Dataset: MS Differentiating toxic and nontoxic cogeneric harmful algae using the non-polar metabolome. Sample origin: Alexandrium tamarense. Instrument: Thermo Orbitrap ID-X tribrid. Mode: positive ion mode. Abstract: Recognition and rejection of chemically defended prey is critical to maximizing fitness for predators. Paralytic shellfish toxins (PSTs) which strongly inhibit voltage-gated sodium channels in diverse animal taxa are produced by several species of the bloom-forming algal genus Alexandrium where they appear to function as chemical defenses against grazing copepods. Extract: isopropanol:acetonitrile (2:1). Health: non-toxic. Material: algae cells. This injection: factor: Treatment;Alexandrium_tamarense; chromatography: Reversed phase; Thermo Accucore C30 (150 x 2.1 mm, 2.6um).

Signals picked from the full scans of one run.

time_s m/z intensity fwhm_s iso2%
173 589.425 8.2e5 4 -
173 800.531 6.2e5 3 -
173 635.467 6.0e5 4 -
173 624.462 5.9e5 4 -
173 827.542 5.0e5 4 -
173 835.605 4.3e5 4 -
173 848.588 4.0e5 5 -
173 688.536 2.7e6 3 -
173 744.541 2.4e6 3 -
173 340.357 1.7e6 4 -
173 870.609 1.5e6 4 -
173 1004.631 1.0e6 6 -
173 766.583 9.7e5 4 -
173 751.478 6.5e5 4 -
173 868.651 5.9e5 4 -
173 807.445 5.8e5 7 -
173 1047.680 5.2e5 4 -
173 1004.646 4.3e5 5 -
173 1851.316 3.4e5 4 -
174 905.574 2.6e6 3 20
174 988.599 2.4e6 3 20
174 812.512 1.2e6 6 56
174 983.574 1.1e6 7 20
174 1750.035 1.1e6 5 -
174 696.520 1.0e6 4 -
174 712.515 8.5e5 7 -
174 726.551 5.2e5 3 -
174 902.614 4.3e5 8 -
174 956.682 4.1e5 5 -
174 772.615 3.8e5 4 -
174 866.672 3.7e5 4 -
174 1519.958 3.7e5 3 -
175 975.667 1.8e6 3 18
175 788.567 1.7e6 3 -
175 437.483 1.5e6 4 -
175 984.677 6.5e5 2 -
175 808.448 5.4e5 5 -
175 831.492 4.8e5 3 -
175 776.233 3.5e5 3 -
175 830.578 2.0e6 3 -
175 1000.599 6.2e5 4 -
175 612.483 5.2e5 4 -
175 908.625 3.8e5 4 -
176 806.509 7.4e5 4 -
176 952.599 3.1e6 4 19
176 854.635 2.9e6 3 18
176 436.342 8.5e5 7 -
176 780.493 8.1e5 5 -
176 416.373 8.1e5 5 -
176 958.698 7.9e5 6 19
176 478.389 5.9e5 7 -
176 728.589 5.5e5 3 -
176 724.552 3.8e5 3 -
176 701.475 3.3e5 6 -
177 875.635 2.0e6 3 22
177 405.213 1.7e6 8 -
177 842.554 5.5e5 3 -
177 1418.923 3.4e5 5 45
177 958.558 3.3e5 3 -
177 759.661 1.0e6 5 11
177 832.573 6.7e5 6 25
177 506.442 6.2e5 3 -
177 796.615 6.1e5 3 -
177 825.584 4.5e5 4 -
177 393.298 3.5e5 4 -
177 596.489 3.5e5 5 -
178 391.366 1.4e6 3 -
178 413.421 8.7e5 3 -
178 414.442 6.5e5 4 -
178 710.578 6.2e5 3 -
178 759.743 5.5e5 2 -
178 442.473 4.7e5 4 -
178 722.536 4.5e5 6 -
178 871.620 3.1e6 3 22
178 846.609 2.9e6 4 -
178 793.487 1.6e6 3 13
178 855.594 6.8e5 4 -
178 413.266 6.4e5 4 -
178 601.444 5.8e5 4 -
178 684.562 3.9e5 4 -
178 699.460 3.9e5 4 -
178 492.405 3.7e5 6 -
179 624.520 4.9e5 5 -
179 767.486 3.8e5 6 -
179 928.630 3.5e5 4 -
179 720.541 2.0e6 4 11
179 874.641 5.5e5 4 -
179 561.451 4.2e5 6 -
179 885.474 4.0e5 3 -
179 1015.662 3.9e5 3 -
180 732.541 2.7e6 3 10
180 1006.698 1.8e6 4 22
180 1228.705 1.2e6 6 -
180 882.610 7.7e5 3 72
180 852.599 7.6e5 3 -
180 694.504 7.2e5 7 -
180 419.316 6.0e5 10 -
180 982.698 4.4e5 4 -
180 790.562 4.2e5 6 -
180 833.461 3.8e5 3 -
180 978.703 3.5e5 3 -
181 1002.615 2.2e6 4 20
181 1611.984 2.0e6 3 61
181 746.536 1.6e6 4 -
181 633.452 1.4e6 3 -
181 706.719 1.0e6 5 17
181 838.527 9.8e5 3 -
181 839.542 9.3e5 3 -
181 852.557 7.2e5 4 -
181 1163.881 7.1e5 3 -
181 896.625 6.2e5 3 -
181 331.227 5.2e5 3 -
181 1651.021 5.1e5 3 -
181 622.504 4.4e5 4 -
181 870.588 4.3e5 4 -
181 640.536 4.1e5 3 -
181 845.597 3.9e5 4 -
181 359.258 3.6e5 3 -
181 787.693 3.3e5 5 -
181 574.468 2.2e6 3 -
181 762.531 1.5e6 6 -
181 752.589 9.9e5 3 -
181 774.567 6.1e5 4 -
181 829.584 5.3e5 3 -
181 577.446 4.6e5 5 -
181 795.505 4.6e5 3 -
181 858.609 3.8e5 5 -
182 508.556 7.6e5 3 -
182 727.592 6.6e5 6 -
182 854.542 6.2e5 4 -
182 662.499 6.1e5 8 -
182 621.473 4.6e5 8 -
182 842.593 4.6e5 4 -
182 1751.053 4.4e5 3 -
182 772.573 4.0e5 3 -
182 829.486 3.3e5 5 -
182 828.599 2.9e6 4 7
182 824.531 1.8e6 3 22
182 666.552 8.9e5 4 -
182 944.624 7.3e5 4 -
182 899.583 3.6e5 6 -
183 756.493 1.5e6 4 -
183 324.326 7.3e5 3 -
183 796.572 6.1e5 6 -
183 744.520 5.8e5 4 -
183 879.161 4.7e5 4 -
183 961.511 4.4e5 5 -
183 752.495 3.9e5 5 -
183 880.150 3.4e5 3 -
183 958.562 1.6e6 2 -
183 657.513 1.3e6 6 -
183 978.615 1.2e6 3 -
183 830.509 1.1e6 4 -
183 894.173 4.9e5 4 -
183 596.510 4.9e5 3 -
183 909.679 4.0e5 3 -
183 727.494 3.4e5 3 -
184 684.541 1.9e6 6 -
184 740.604 1.6e6 6 -
184 726.588 1.5e6 6 -
184 667.555 4.2e5 3 -
184 661.465 1.5e6 3 -
184 839.599 9.2e5 3 -
184 751.491 6.9e5 3 -
184 350.342 5.0e5 2 -
184 660.505 4.0e5 3 -
185 868.570 1.6e6 3 -
185 1071.607 1.2e6 2 -
185 651.460 5.6e5 6 -
186 338.342 1.5e6 4 -
186 793.486 1.3e6 3 -
186 708.562 1.2e6 4 -
186 646.504 5.6e5 9 -
186 675.676 5.0e5 5 -
186 462.415 3.8e5 3 -
187 780.353 4.7e5 4 -
187 1616.015 2.9e6 3 60
187 635.467 1.4e6 4 -
187 884.625 9.4e5 4 -
187 760.573 9.2e5 4 -
187 840.543 8.7e5 4 -
187 742.562 7.2e5 4 -
187 835.476 6.5e5 3 -
187 333.242 6.0e5 5 -
187 792.898 5.8e5 4 -
187 925.533 4.8e5 5 -
187 644.488 4.1e5 3 -
187 1851.341 4.0e5 5 -
188 1439.022 2.5e6 3 48
188 173.449 1.6e6 6 -
188 898.640 6.1e5 4 -
188 887.489 6.1e5 3 -
188 797.519 6.0e5 3 -
188 740.546 5.9e5 4 -
188 698.499 5.3e5 4 -
188 790.610 4.5e5 3 -
188 674.535 4.1e5 10 -
188 672.520 4.0e5 4 -
188 772.571 3.5e5 6 -
188 203.081 3.3e5 5 -
188 622.525 2.3e6 4 -
188 173.448 1.2e6 6 -
188 1446.954 5.4e5 6 -
189 826.546 2.1e6 3 -
189 670.468 1.7e6 4 -
189 876.656 1.1e6 4 -
189 958.571 1.0e6 3 -
189 924.656 9.4e5 4 -
189 845.573 6.2e5 2 -
189 841.546 5.4e5 4 -
189 629.410 4.6e5 6 -
189 762.531 4.1e5 3 -
189 339.345 3.5e5 9 -
190 838.546 2.6e6 4 -
190 605.420 9.7e5 4 -
190 587.410 6.3e5 3 -
190 1028.631 6.1e5 2 -
190 730.583 4.9e5 3 -
190 1580.024 4.6e5 3 -
191 391.284 1.7e6 4 -
191 832.593 1.5e6 4 -
191 787.464 1.1e6 4 16
191 831.617 9.6e5 6 -
191 331.227 5.6e5 3 -
191 843.502 5.3e5 3 -
191 1231.815 5.0e5 2 -
191 616.515 4.9e5 3 -
191 913.600 4.7e5 4 -
191 810.540 4.2e5 3 -
191 610.447 3.9e5 3 -
191 436.342 7.6e5 3 -
191 841.578 6.4e5 7 -
191 649.458 6.1e5 2 -
191 850.619 5.5e5 3 -
191 798.588 4.9e5 4 -
191 416.373 4.5e5 3 -
191 383.400 4.0e5 3 -
191 696.520 3.6e5 4 -
191 690.531 3.4e5 12 -
192 818.578 2.6e6 3 -
192 870.588 1.4e6 5 -
192 664.536 1.2e6 3 -
192 930.645 1.1e6 8 23
192 758.593 9.0e5 3 -
192 558.872 4.5e5 3 -
192 557.873 3.5e5 3 -
192 814.583 2.9e6 3 -
192 611.467 8.4e5 4 -
192 743.471 4.0e5 2 -
192 860.625 3.7e5 4 -
192 670.504 3.7e5 4 -
192 914.651 3.4e5 3 -
193 738.515 2.0e6 4 20
193 906.565 4.1e5 4 -
193 1116.668 1.1e6 4 -
194 728.567 6.5e5 6 -
194 771.561 6.1e5 6 -
194 866.310 4.8e5 3 -
194 173.448 9.0e5 4 -
194 762.588 5.8e5 4 -
194 861.608 5.5e5 3 -
195 1766.181 1.4e6 3 78
195 879.979 7.5e5 4 -
195 838.619 2.9e6 4 16
195 578.499 1.8e6 4 -
195 865.321 8.5e5 4 -
195 377.284 6.5e5 5 -
195 880.994 5.4e5 3 -
197 173.448 2.1e6 6 -
197 766.503 1.1e6 4 -
197 778.715 1.1e6 4 -
197 779.729 7.2e5 3 -
197 1851.353 5.7e5 8 -
197 767.493 4.8e5 3 -
198 1566.119 2.7e6 4 44
198 1425.007 2.6e6 4 59
198 1180.839 6.9e5 3 -
198 746.557 1.4e6 4 -
198 1930.923 9.0e5 3 -
198 653.441 5.3e5 3 -
199 754.563 7.7e5 4 -
199 740.546 1.3e6 5 -
199 698.499 1.1e6 6 -
199 771.561 4.0e5 3 -
200 716.567 1.2e6 4 -
200 862.541 1.0e6 3 -
200 810.529 7.6e5 6 -
200 816.599 2.5e6 3 11
200 1400.983 1.6e6 2 49
200 855.594 1.0e6 6 -
200 736.513 5.5e5 3 -
200 1448.961 4.7e5 3 -
200 942.530 4.4e5 2 -
200 338.342 3.5e5 6 -
201 740.531 2.6e6 4 15
201 834.540 2.5e6 4 -
201 816.562 8.8e5 5 -
201 1446.955 7.8e5 4 -
201 636.520 3.5e5 3 -
202 629.418 1.3e6 4 -
202 652.494 8.3e5 3 -
202 745.487 8.1e5 3 -
202 842.614 6.2e5 3 -
202 928.599 5.6e5 4 -
202 536.588 4.8e5 4 -
202 640.515 3.2e5 4 -
202 932.646 6.2e5 4 -
203 836.604 9.6e5 3 -
203 814.583 5.9e5 6 -
203 955.618 4.6e5 4 -
203 824.646 3.6e5 3 -
203 712.572 3.3e5 5 -
203 1068.668 7.7e5 4 19
203 834.572 6.1e5 4 -
203 831.617 3.6e5 6 -
204 811.497 2.3e6 4 18
204 833.479 7.1e5 5 -
204 629.475 5.9e5 5 -
204 652.551 5.6e5 7 -
204 539.428 5.5e5 4 -
204 686.520 5.4e5 5 -
204 589.483 4.1e5 8 -
204 442.473 2.8e6 4 -
204 470.504 1.7e6 4 -
204 880.928 1.5e6 3 15
204 562.504 6.6e5 4 -
204 954.615 5.6e5 4 -
204 604.551 5.4e5 4 -
204 835.641 4.7e5 4 -
204 512.551 4.6e5 3 -
204 1185.923 4.5e5 4 -
205 815.805 3.0e6 3 12
205 441.453 2.8e6 4 -
205 854.584 1.6e6 4 -
205 787.692 1.3e6 6 16
205 1212.213 1.2e6 3 26
205 455.468 5.1e5 4 -
205 894.944 3.8e5 3 -
205 624.520 3.6e5 5 -
205 734.750 3.3e5 6 -
205 405.213 7.2e5 13 -
205 758.557 4.5e5 4 -
206 748.572 1.3e6 6 13
206 616.461 4.5e5 4 -
207 832.557 1.2e6 4 -
207 1256.736 1.1e6 5 40
207 857.625 7.8e5 3 14
207 954.703 6.4e5 4 20
207 627.459 4.2e5 3 -
207 413.266 3.6e5 8 -
207 492.405 3.4e5 8 -
207 494.566 3.3e5 3 -
208 884.555 1.1e6 7 17
208 814.619 9.1e5 2 -
208 871.533 6.1e5 3 -
208 650.535 5.9e5 5 18
208 780.620 5.8e5 3 -
208 478.389 4.7e5 3 -
208 631.433 4.4e5 2 -
208 670.504 3.8e5 4 -
208 863.599 3.6e5 7 -
208 780.599 2.1e6 3 10
208 811.461 6.3e5 3 -
208 985.637 4.5e5 3 -
208 642.473 4.1e5 4 -
209 789.479 2.8e6 7 10
209 866.578 2.4e6 4 24
209 654.509 8.9e5 3 14
209 744.520 7.2e5 4 -
209 844.630 4.8e5 4 -
209 938.672 4.3e5 6 -
209 894.609 4.2e5 4 -
209 738.552 3.9e5 3 -
209 943.662 1.8e6 4 23
209 605.478 9.5e5 6 19
209 856.630 8.9e5 4 -
209 854.602 7.2e5 4 -
209 1164.723 5.7e5 4 57
209 523.472 4.9e5 5 -
209 638.478 4.3e5 4 -
209 718.562 4.1e5 6 -
209 871.641 3.4e5 3 -
209 1591.025 3.4e5 6 -
209 609.452 3.3e5 3 -
210 1585.569 2.4e6 4 -
210 1568.041 2.1e6 4 44
210 837.583 1.6e6 6 22
210 812.555 1.5e6 5 16
210 690.530 1.1e6 4 15
210 724.572 1.0e6 4 -
210 624.462 8.0e5 5 -
210 678.509 7.5e5 4 -
210 788.526 5.9e5 5 -
210 868.618 5.0e5 6 -
210 620.525 4.4e5 6 -
210 1969.314 4.0e5 2 -
210 876.656 3.4e5 4 -
210 391.284 1.4e6 14 -
210 922.677 6.5e5 6 -
210 447.347 5.4e5 3 -
